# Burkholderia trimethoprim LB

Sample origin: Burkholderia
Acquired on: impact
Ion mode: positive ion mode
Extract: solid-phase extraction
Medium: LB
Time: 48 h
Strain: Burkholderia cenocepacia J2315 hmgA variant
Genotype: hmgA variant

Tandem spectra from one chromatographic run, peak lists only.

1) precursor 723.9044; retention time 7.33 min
m/e RA
70.069 59
72.085 11
116.077 45
136.083 61
183.159 29
211.156 32
215.151 12
217.146 100
218.150 15
229.168 32
235.157 60
245.141 51
246.145 11
263.154 34
326.226 15
502.309 11
592.878 11
615.393 14

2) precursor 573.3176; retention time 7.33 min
m/e RA
70.069 36
86.102 6
110.077 21
116.077 6
171.085 16
183.160 9
211.155 5
219.092 15
229.168 100
230.169 11
247.088 9
251.167 7
279.159 6
348.223 7
392.252 5
450.315 13
461.315 4
507.804 4

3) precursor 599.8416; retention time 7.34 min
m/e RA
70.069 59
86.101 10
116.077 7
127.094 9
155.090 14
183.159 18
197.139 8
211.156 19
217.145 8
229.168 100
230.127 66
230.170 13
231.130 8
245.142 11
251.164 12
286.193 9
310.229 16
383.252 34

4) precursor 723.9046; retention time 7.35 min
m/e RA
70.069 51
72.085 14
116.077 42
120.087 10
136.083 60
183.159 18
211.156 24
217.146 100
218.150 16
229.167 26
235.157 51
236.161 9
245.140 56
263.154 30
326.227 10
332.166 10
502.308 9
615.399 16

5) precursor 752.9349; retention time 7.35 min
m/e RA
70.069 13
72.085 7
86.101 4
120.087 3
183.159 5
197.140 3
211.157 6
215.152 4
217.145 5
229.167 21
230.126 4
244.144 4
245.127 6
263.154 26
264.156 4
360.212 100
361.215 17
459.285 4

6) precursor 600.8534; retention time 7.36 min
m/e RA
70.069 51
86.101 13
110.077 8
116.077 9
127.093 8
155.090 15
183.159 25
211.156 15
217.145 9
223.168 10
229.167 100
230.126 56
230.171 12
231.132 8
245.138 9
251.164 12
310.229 10
383.250 19

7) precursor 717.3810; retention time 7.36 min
m/e RA
70.069 31
169.144 13
215.150 14
217.144 9
227.115 10
229.167 40
230.127 9
244.143 11
245.127 100
246.130 14
344.204 15
381.235 12
409.231 21
508.309 11
583.358 16
607.379 18
714.954 14
715.457 22

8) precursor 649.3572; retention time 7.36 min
m/e RA
70.069 23
86.102 5
116.077 4
147.084 8
171.159 4
199.120 5
227.116 13
229.132 4
229.168 9
244.143 100
245.143 9
309.198 13
344.202 16
441.276 3
512.316 3
550.327 9
550.828 6
639.422 7

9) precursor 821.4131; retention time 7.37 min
m/e RA
70.068 56
136.082 17
155.090 41
183.159 52
185.102 33
211.155 17
213.099 24
217.143 16
229.167 48
230.127 100
244.143 20
245.128 62
252.149 26
326.227 19
337.242 73
365.240 42
429.237 44
457.236 22

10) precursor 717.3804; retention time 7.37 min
m/e RA
70.069 32
86.101 11
169.143 20
197.139 10
215.151 18
217.145 10
229.168 38
244.144 10
245.127 100
246.131 14
326.225 9
381.235 14
409.231 20
508.307 11
583.356 13
607.380 19
714.955 9
715.455 13

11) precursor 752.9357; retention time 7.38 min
m/e RA
70.069 16
72.084 8
86.101 7
183.159 5
211.155 5
215.150 5
217.146 4
229.168 24
230.171 4
244.142 6
245.126 6
263.155 36
360.212 100
361.216 24

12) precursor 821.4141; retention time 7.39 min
m/e RA
70.069 37
120.087 10
155.090 23
183.159 33
185.103 18
211.156 10
213.099 19
229.167 23
230.126 100
245.128 24
252.150 16
310.157 10
326.227 12
337.243 41
338.245 10
365.240 21
429.238 25
457.233 12

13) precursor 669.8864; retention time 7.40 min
m/e RA
70.069 40
86.101 23
183.159 18
199.119 15
201.134 27
211.156 17
212.115 18
213.172 29
227.115 23
229.132 12
229.167 100
245.127 58
312.245 14
344.201 38
411.319 20
555.870 18
556.369 12
667.925 25

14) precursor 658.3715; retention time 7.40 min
m/e RA
70.069 31
72.084 15
86.101 9
101.077 5
120.087 11
183.159 7
211.155 7
217.146 8
229.169 7
245.127 100
246.130 10
342.200 11
414.241 12
455.289 6
524.346 5
573.382 14
573.884 12
583.357 14

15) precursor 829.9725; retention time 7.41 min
m/e RA
70.068 7
86.101 6
101.076 4
197.139 3
213.172 4
226.131 4
229.167 6
244.143 5
245.127 100
246.130 14
310.230 5
325.206 7
342.202 5
355.182 3
424.280 6
455.292 3
583.357 8
827.477 15

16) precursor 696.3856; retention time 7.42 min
m/e RA
70.069 16
72.084 8
86.101 7
101.076 5
120.087 5
200.151 29
228.147 13
245.127 100
246.131 13
342.200 9
414.242 7
427.295 4
455.291 7
580.869 5
583.358 16
584.361 6
630.406 11
630.909 8

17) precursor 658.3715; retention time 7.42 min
m/e RA
70.069 29
72.085 15
86.101 9
101.076 8
120.088 10
183.160 7
211.156 8
229.168 6
245.127 100
246.131 13
342.202 10
414.242 9
455.291 8
523.846 8
524.348 6
573.381 21
573.884 10
583.356 15

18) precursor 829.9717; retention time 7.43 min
m/e RA
70.068 9
86.101 6
101.076 4
169.142 4
197.139 3
226.132 3
229.167 6
244.143 4
245.127 100
246.130 13
310.232 4
325.207 8
373.193 4
409.303 4
424.279 7
583.356 8
620.416 4
827.476 15

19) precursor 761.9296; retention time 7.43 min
m/e RA
70.069 34
147.085 15
155.090 11
169.144 12
183.160 11
211.157 13
226.131 15
229.167 84
230.171 13
244.143 100
245.130 23
286.191 24
310.231 12
321.173 23
325.205 18
383.251 45
733.502 18
759.478 21

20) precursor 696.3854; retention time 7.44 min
m/e RA
70.069 14
72.084 7
86.101 6
120.087 5
200.150 28
228.147 13
245.127 100
246.131 13
342.200 10
414.242 6
427.294 4
455.291 7
580.869 5
583.357 15
584.360 5
620.379 4
630.407 12
630.908 8

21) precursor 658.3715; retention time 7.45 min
m/e RA
70.069 24
72.085 15
86.101 7
120.087 8
183.159 6
205.108 5
211.155 7
217.145 7
245.127 100
246.130 11
342.201 9
414.242 9
455.290 8
523.845 7
524.345 5
573.382 14
573.882 9
583.358 13

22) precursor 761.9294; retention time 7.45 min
m/e RA
70.069 27
86.101 7
147.084 13
169.143 8
183.159 7
226.131 13
229.168 66
230.170 8
244.143 100
245.143 20
286.192 15
310.230 9
321.174 9
325.207 14
383.250 43
384.253 8
733.504 11
759.477 8

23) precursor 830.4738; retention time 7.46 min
m/e RA
70.069 10
86.101 6
101.076 3
169.142 3
185.175 3
197.140 5
229.167 9
244.142 5
245.127 100
246.130 13
310.230 6
325.204 7
355.180 4
409.304 3
424.279 7
583.357 7
827.474 13
828.478 10

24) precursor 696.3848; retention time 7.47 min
m/e RA
70.069 15
72.084 8
86.101 8
120.087 5
200.150 29
228.147 15
245.126 100
246.130 11
342.200 11
414.241 7
455.291 7
472.319 4
580.870 5
583.357 15
584.359 6
620.379 4
630.406 11
630.908 7

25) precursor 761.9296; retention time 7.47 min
m/e RA
70.069 22
147.086 13
155.090 8
169.142 10
185.175 7
197.139 9
217.145 6
226.131 9
229.167 55
244.143 100
245.145 20
286.191 15
310.230 9
325.205 11
383.250 37
384.254 8
409.302 7
733.500 11

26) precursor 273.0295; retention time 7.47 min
m/e RA
111.991 15
116.056 4
130.002 9
144.052 100
145.055 11
255.035 3

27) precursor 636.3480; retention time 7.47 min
m/e RA
70.068 66
72.084 20
86.101 21
116.077 17
118.093 18
120.087 39
199.118 31
217.145 18
219.161 43
227.115 52
229.130 18
247.157 60
342.202 18
344.201 100
345.208 19
346.233 55
360.212 18
611.391 17

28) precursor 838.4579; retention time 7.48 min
m/e RA
70.069 7
86.101 5
212.114 3
226.131 5
229.168 5
230.126 3
245.127 100
246.131 13
340.181 6
342.200 5
453.270 6
455.292 7
583.357 11
584.360 4
653.399 11
654.396 4
827.472 7
828.479 5

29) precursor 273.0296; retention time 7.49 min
m/e RA
111.991 16
116.056 5
130.002 9
144.052 100
145.056 9
255.038 5

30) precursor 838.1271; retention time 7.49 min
m/e RA
70.069 12
197.139 4
226.130 4
229.167 5
230.125 3
245.127 100
246.129 13
296.215 3
340.180 6
342.201 7
355.180 4
453.269 5
455.291 5
583.356 13
653.398 8
654.401 5
827.476 7
828.478 4

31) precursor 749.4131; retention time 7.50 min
m/e RA
70.068 13
72.084 4
86.100 3
136.082 5
229.167 100
230.126 3
230.171 7
233.143 4
245.127 10
263.152 3
342.201 3
360.212 4
583.356 4

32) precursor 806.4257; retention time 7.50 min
m/e RA
70.069 16
155.090 4
183.160 6
211.155 7
213.099 6
215.150 3
229.169 4
230.126 100
231.129 12
337.242 5
360.213 4
365.237 5
594.359 6
611.391 7
774.461 4

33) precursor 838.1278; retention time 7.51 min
m/e RA
70.068 9
86.101 5
101.076 4
226.131 4
229.169 3
245.127 100
246.130 11
340.181 7
342.200 6
355.181 3
453.273 5
455.291 5
583.357 9
584.357 4
653.399 11
654.400 4
827.475 7
828.478 4

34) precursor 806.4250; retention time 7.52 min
m/e RA
70.069 13
155.090 5
183.159 6
211.156 5
213.099 7
229.167 6
230.126 100
231.130 10
245.128 4
302.167 4
310.231 3
337.242 5
360.213 4
365.237 6
594.360 6
611.388 9
612.389 3
774.462 4

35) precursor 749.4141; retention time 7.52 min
m/e RA
70.069 13
72.085 5
86.101 5
136.083 6
183.158 4
227.115 5
229.167 100
230.124 4
230.171 14
244.141 5
245.127 19
263.154 4
342.203 4
360.213 8

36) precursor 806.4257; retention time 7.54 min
m/e RA
70.069 17
133.067 3
155.089 3
183.160 5
211.156 3
213.099 6
230.126 100
231.130 9
245.129 4
302.167 3
310.230 3
337.243 7
360.212 2
365.238 6
594.359 4
595.360 2
611.391 6
774.463 3

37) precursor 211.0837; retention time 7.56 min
m/e RA
70.070 7
86.101 8
115.061 8
167.069 16
168.077 7
169.085 100
170.089 11
193.086 79
194.090 15

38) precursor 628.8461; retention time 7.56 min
m/e RA
70.069 42
72.084 18
86.101 23
101.076 9
120.087 14
173.138 22
183.159 9
201.134 13
226.131 15
229.167 17
245.127 100
246.131 14
255.127 14
283.123 14
340.180 13
342.201 9
414.242 10
583.355 11

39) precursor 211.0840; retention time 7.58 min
m/e RA
70.069 7
115.059 8
167.069 20
168.075 9
169.085 100
170.088 16
193.086 89
194.090 15

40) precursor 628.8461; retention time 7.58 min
m/e RA
70.069 47
72.084 17
86.101 17
120.087 9
169.143 9
173.138 25
183.160 9
197.139 12
226.131 12
227.132 11
229.168 19
245.127 100
246.129 12
255.127 24
283.122 22
340.180 16
342.200 12
453.272 9

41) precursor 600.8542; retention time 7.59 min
m/e RA
70.069 48
86.101 11
110.077 19
116.076 27
120.088 10
127.094 23
136.083 6
155.089 36
183.159 9
211.155 8
217.144 7
229.167 100
230.172 9
251.164 7
348.224 10

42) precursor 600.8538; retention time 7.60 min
m/e RA
70.069 51
72.085 6
86.100 11
110.077 14
116.076 11
120.087 7
127.093 21
136.084 4
155.090 25
183.158 12
211.154 4
223.167 5
229.167 100
230.171 14
251.165 7
302.167 5
348.222 7

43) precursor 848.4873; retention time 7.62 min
m/e RA
70.068 25
171.158 10
199.155 13
226.131 10
229.167 100
230.127 10
230.172 14
245.128 76
344.199 15
439.317 12
530.314 12
749.469 23
749.970 30
845.510 25
845.841 27
846.020 18
846.187 15
846.521 35

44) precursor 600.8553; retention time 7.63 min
m/e RA
70.069 43
86.100 10
110.077 20
116.077 9
120.087 8
127.093 30
155.090 25
183.160 11
211.156 7
217.146 6
229.167 100
230.171 12
251.165 10
279.161 4
302.166 6
348.222 10
392.251 6
461.313 4

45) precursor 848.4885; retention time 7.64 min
m/e RA
70.068 15
171.159 13
199.155 10
211.156 10
229.167 100
230.169 13
245.127 59
246.129 10
344.199 10
583.356 10
635.386 13
749.468 22
749.969 22
845.509 19
845.843 17
846.021 13
846.176 10
846.518 28

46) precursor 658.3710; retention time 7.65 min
m/e RA
70.069 33
72.085 16
86.101 7
101.076 8
120.087 8
183.159 6
211.156 7
217.147 6
229.167 9
245.127 100
246.130 12
342.199 13
414.240 12
455.292 8
523.845 6
573.382 17
573.881 9
583.356 12

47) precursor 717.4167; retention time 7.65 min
m/e RA
70.069 29
86.101 24
101.076 12
199.119 27
215.151 10
227.115 45
229.130 12
229.167 18
244.143 16
245.127 38
310.231 21
342.200 10
344.200 100
345.204 18
409.304 25
455.291 10
508.378 27
583.357 13

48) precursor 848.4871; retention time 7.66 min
m/e RA
70.069 17
171.158 13
183.159 10
211.155 13
229.167 100
230.171 10
245.127 64
344.200 11
530.316 9
635.386 11
749.469 20
749.968 23
750.474 12
845.506 17
845.841 17
846.024 15
846.176 12
846.524 25

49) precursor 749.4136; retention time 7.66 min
m/e RA
70.068 21
72.084 8
86.100 17
120.087 8
211.155 21
227.113 9
229.166 24
244.144 8
245.127 100
246.131 11
263.154 12
310.229 15
326.225 10
344.200 12
360.210 10
583.358 13
671.450 24
672.455 9

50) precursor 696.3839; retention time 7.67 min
m/e RA
70.069 22
72.085 12
86.101 10
120.087 6
197.140 6
200.150 19
201.134 5
228.146 8
229.167 11
245.127 100
246.131 10
342.200 9
455.292 5
583.356 9
584.360 5
630.405 9
630.901 8
631.401 5

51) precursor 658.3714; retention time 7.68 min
m/e RA
70.068 35
72.084 15
84.049 6
86.101 13
120.087 10
183.159 6
211.156 9
217.146 6
229.167 7
245.127 100
246.130 13
342.201 10
414.243 7
523.849 8
524.346 6
573.382 20
573.885 10
583.357 14

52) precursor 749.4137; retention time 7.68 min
m/e RA
70.068 27
86.101 15
183.159 10
211.155 20
217.147 8
229.166 18
235.159 9
245.127 100
246.130 11
263.153 12
310.229 17
344.203 11
360.212 10
409.301 8
583.358 16
671.449 27
672.450 12
747.427 13

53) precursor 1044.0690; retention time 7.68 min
m/e RA
70.068 3
229.166 3
230.127 2
245.127 100
246.130 11
342.199 6
355.181 4
356.164 3
373.192 6
455.290 5
583.358 12
584.364 5
827.474 13
828.479 6
1032.660 2
1041.632 8

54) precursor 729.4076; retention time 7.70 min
m/e RA
70.068 26
72.084 23
86.101 15
199.118 18
200.150 66
227.115 34
228.146 29
229.130 14
245.139 13
342.200 17
344.201 100
345.204 19
455.290 14
463.779 20
464.281 13
583.356 30
630.406 35
630.908 26

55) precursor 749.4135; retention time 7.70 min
m/e RA
70.068 22
86.101 8
136.082 8
183.159 11
200.150 8
211.156 23
229.168 12
245.127 100
246.130 13
263.152 11
310.230 20
344.200 11
360.212 7
409.304 8
583.358 11
671.450 30
672.452 12
747.427 13

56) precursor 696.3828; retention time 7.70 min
m/e RA
70.069 27
72.085 13
86.101 14
183.159 6
197.140 6
200.150 20
211.155 6
217.146 8
228.147 10
229.168 13
244.143 9
245.127 100
246.131 9
342.199 7
344.200 7
583.357 13
630.406 6
630.900 11

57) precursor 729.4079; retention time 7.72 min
m/e RA
70.069 22
72.084 17
86.101 11
199.118 18
200.150 64
227.115 36
228.146 26
229.131 12
342.200 17
344.201 100
345.204 19
455.290 14
463.778 19
464.279 11
583.357 27
584.360 10
630.405 32
630.907 24

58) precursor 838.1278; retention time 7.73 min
m/e RA
70.069 14
86.101 5
101.076 5
226.130 6
227.115 6
229.167 11
245.127 100
246.130 14
340.178 8
342.201 8
344.201 7
453.276 6
455.291 8
583.357 12
653.399 9
654.402 6

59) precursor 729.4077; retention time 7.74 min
m/e RA
70.068 18
72.084 18
199.119 18
200.150 57
227.115 31
228.146 26
229.131 11
342.200 17
344.200 100
345.204 18
455.290 16
463.778 24
464.280 12
583.356 30
584.359 10
630.405 39
630.907 24
631.409 10

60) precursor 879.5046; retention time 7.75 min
m/e RA
70.068 6
86.100 6
101.076 5
197.139 6
199.118 9
227.115 28
229.129 7
245.126 16
247.143 7
310.228 7
325.205 12
344.200 100
345.203 16
409.305 6
424.278 11
583.357 11
832.574 19
833.577 11

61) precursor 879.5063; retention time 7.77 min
m/e RA
70.069 8
197.139 6
199.119 10
226.131 5
227.115 32
229.130 5
245.127 15
247.142 6
310.230 7
325.205 7
344.201 100
345.205 16
409.303 5
424.278 10
583.355 11
832.574 20
833.578 8
879.511 14

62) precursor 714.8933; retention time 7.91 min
m/e RA
70.068 31
155.089 9
171.158 10
217.144 8
229.167 100
230.171 16
245.134 8
286.192 19
326.226 12
342.201 9
383.250 43
384.253 10
441.275 14
615.863 8
616.365 8
627.380 8
639.421 27
640.426 8

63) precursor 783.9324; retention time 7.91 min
m/e RA
70.068 15
86.100 10
101.076 9
211.155 16
227.116 12
229.167 11
245.127 100
246.130 12
310.230 10
342.199 12
344.201 30
360.213 7
455.289 7
540.347 9
583.355 15
641.404 19
738.496 17
739.500 8

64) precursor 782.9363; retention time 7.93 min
m/e RA
70.068 13
86.101 13
227.116 9
229.168 8
230.126 5
245.126 100
246.130 17
319.207 6
342.202 6
344.201 17
441.277 6
540.347 12
583.355 8
641.403 9
738.493 20
739.493 6
780.491 9
780.993 9

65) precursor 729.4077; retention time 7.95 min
m/e RA
70.068 36
72.084 30
86.101 18
199.118 26
200.150 62
227.115 39
228.146 32
229.131 15
245.140 17
342.200 19
344.200 100
345.204 19
455.290 16
463.778 17
583.355 26
630.405 31
630.903 22
631.405 15

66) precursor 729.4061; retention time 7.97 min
m/e RA
70.069 47
72.084 30
86.101 23
118.093 15
199.118 25
200.150 62
227.115 42
228.146 28
229.166 18
245.128 18
342.201 17
344.200 100
345.204 19
455.291 17
463.779 22
583.356 31
630.405 31
630.904 33

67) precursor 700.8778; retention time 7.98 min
m/e RA
70.068 38
120.087 8
127.093 12
155.089 32
183.159 13
211.155 13
217.145 11
229.167 100
230.170 10
245.141 14
286.193 24
302.165 10
310.228 7
383.249 57
384.255 13
611.388 35
612.390 14
627.383 10

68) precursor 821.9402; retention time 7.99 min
m/e RA
70.069 51
86.101 32
116.076 100
120.087 26
227.116 16
229.168 28
233.141 63
244.142 13
245.128 36
261.137 81
263.154 26
279.148 14
344.200 19
360.213 75
361.213 19
376.207 65
377.210 15
583.355 18

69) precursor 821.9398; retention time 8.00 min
m/e RA
70.068 60
86.101 34
116.076 100
120.087 29
227.114 19
229.166 42
233.141 90
245.127 44
261.138 87
262.140 18
263.152 32
279.150 22
360.211 88
361.213 24
376.207 66
583.355 23
781.503 17
819.503 27

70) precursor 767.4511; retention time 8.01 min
m/e RA
70.068 26
86.101 16
120.087 6
169.143 6
183.158 10
197.138 6
211.155 9
227.115 19
229.166 14
245.126 100
246.130 12
296.212 11
310.231 8
344.201 37
345.201 6
583.355 13
607.452 13
710.462 16

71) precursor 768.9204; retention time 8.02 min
m/e RA
70.068 17
86.101 10
183.159 5
197.139 6
199.119 6
211.155 7
227.115 9
229.166 13
230.129 6
245.127 100
246.130 9
310.229 6
342.202 7
344.200 20
583.354 8
607.450 5
710.462 18
767.147 6

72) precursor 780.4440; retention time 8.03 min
m/e RA
70.069 28
86.100 9
116.077 9
136.083 18
155.089 9
183.158 10
211.155 9
217.144 40
229.167 100
230.125 12
230.171 12
235.156 20
244.143 11
245.128 43
263.153 20
344.202 13
360.211 12

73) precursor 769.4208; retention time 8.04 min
m/e RA
70.069 16
86.101 7
101.076 5
183.159 6
211.155 5
227.114 5
228.147 4
229.167 8
245.127 100
246.130 13
310.230 6
342.199 5
344.201 10
583.355 7
710.464 12
711.466 6
767.149 6
767.480 6

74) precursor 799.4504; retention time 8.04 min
m/e RA
70.069 23
211.155 21
227.115 25
229.165 17
235.157 9
244.142 9
245.128 40
263.154 23
310.229 27
344.201 64
345.204 9
360.212 100
361.215 11
409.302 12
583.356 17
671.449 34
672.452 18
696.438 10
